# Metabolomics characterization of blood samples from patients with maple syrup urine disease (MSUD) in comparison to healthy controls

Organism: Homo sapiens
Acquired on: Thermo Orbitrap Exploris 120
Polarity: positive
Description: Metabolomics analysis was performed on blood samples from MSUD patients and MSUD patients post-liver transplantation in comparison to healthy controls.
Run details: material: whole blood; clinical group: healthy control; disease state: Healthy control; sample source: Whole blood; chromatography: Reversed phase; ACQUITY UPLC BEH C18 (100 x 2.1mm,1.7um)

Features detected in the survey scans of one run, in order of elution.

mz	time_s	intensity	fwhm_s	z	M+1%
99.0555	168	3.9e5	1	-	-
111.0919	168	3.2e5	1	-	-
113.1075	168	2.6e5	1	-	-
123.0793	168	2.2e5	2	-	-
101.1076	168	1.2e5	1	-	-
146.9804	170	1.4e6	8	-	-
388.2880	171	1.5e5	6	1	29
99.0555	172	4.8e5	1	-	-
83.0605	172	4.6e5	1	-	-
87.0918	172	3.0e5	1	-	-
123.0793	172	1.8e5	1	-	-
490.3845	173	1.2e5	4	2	60
830.5527	175	1.7e5	39	-	-
678.4709	175	1.4e5	20	-	-
808.5687	175	1.2e5	9	-	-
101.0712	178	1.2e6	1	-	-
69.0447	180	7.2e5	55	-	-
101.0712	180	1.3e6	1	-	-
519.4054	181	1.8e5	5	2	49
84.2861	181	2.9e5	4	-	-
101.0712	183	1.3e6	4	-	-
116.1436	183	5.5e5	28	-	-
103.1313	184	6.3e5	4	-	-
84.2861	184	2.9e5	20	-	-
101.0712	187	1.2e6	4	-	-
548.4264	187	1.5e5	6	2	77
103.1313	188	6.1e5	2	-	-
730.5389	188	1.8e5	28	-	-
110.0202	188	2.3e5	15	-	-
338.3418	189	8.4e5	6	1	28
385.3466	189	6.9e5	8	1	26
182.9851	189	2.3e5	11	-	-
367.3359	189	8.9e5	7	1	31
789.5470	189	1.2e5	25	-	-
101.0712	190	1.2e6	4	-	-
236.1677	190	1.3e5	13	-	-
816.5749	190	1.5e5	26	-	-
80.0370	191	4.9e5	88	-	-
83.0605	193	1.9e5	1	-	-
87.0918	193	1.8e5	1	-	-
97.0762	193	1.2e5	2	-	-
130.1591	193	1.5e6	7	-	-
788.5441	194	2.4e5	25	-	-
101.0712	195	1.3e6	3	-	-
101.0712	197	1.3e6	2	-	-
403.3570	197	1.9e5	6	-	-
425.3391	197	1.0e5	4	-	-
83.0605	198	8.0e5	1	-	-
87.0919	198	6.7e5	1	-	-
97.0762	198	6.4e5	2	-	-
111.0919	198	4.6e5	1	-	-
113.1075	198	3.5e5	1	-	-
99.0556	198	3.3e5	1	-	-
151.0975	198	1.5e5	1	-	-
123.0793	198	1.4e5	1	-	-
95.0606	198	1.1e5	1	-	-
577.4473	198	2.0e5	7	2	58
199.1261	198	1.1e5	70	-	-
130.1591	199	1.6e6	5	-	-
101.0712	199	1.5e6	2	-	-
171.1856	200	3.2e5	11	-	-
83.0605	201	4.8e5	1	-	-
113.1075	201	4.4e5	1	-	-
87.0919	201	4.1e5	1	-	-
111.0919	201	3.7e5	1	-	-
128.1184	201	3.6e5	2	-	-
97.0763	201	3.4e5	1	-	-
252.2169	205	2.3e5	23	-	-
816.6232	205	1.5e5	15	-	-
103.1313	205	1.1e6	11	-	-
90.9768	206	8.3e5	2	-	-
116.1072	207	4.4e5	3	-	-
172.1889	207	2.9e5	11	-	-
147.9837	207	1.2e5	7	-	-
116.1436	208	4.1e5	11	-	-
103.9556	208	1.1e5	7	-	-
86.0966	208	1.3e6	13	1	3
201.2325	208	2.1e5	8	-	-
118.1228	208	5.9e5	14	-	-
188.9576	208	1.8e5	9	-	-
128.1435	208	1.2e5	11	-	-
190.9573	209	1.7e5	9	-	-
174.2046	210	1.1e5	11	-	-
608.9461	210	1.3e5	8	-	-
167.1543	211	1.2e6	8	1	11
79.0291	211	1.2e5	84	-	-
315.1778	211	1.2e5	12	1	19
609.4476	211	1.0e5	8	-	-
173.2012	211	9.8e5	12	-	-
143.1543	211	4.9e5	9	1	9
273.1672	211	4.2e5	14	-	-
139.1231	211	1.8e5	11	-	-
144.1383	211	1.2e5	10	-	-
229.1410	212	9.4e5	12	1	11
141.1387	212	3.2e5	7	-	-
240.2434	213	1.2e5	6	-	-
210.1965	213	1.7e5	6	-	-
88.0758	213	2.9e5	14	-	-
265.1771	213	4.5e5	5	1	14
113.1075	214	1.4e5	8	-	-
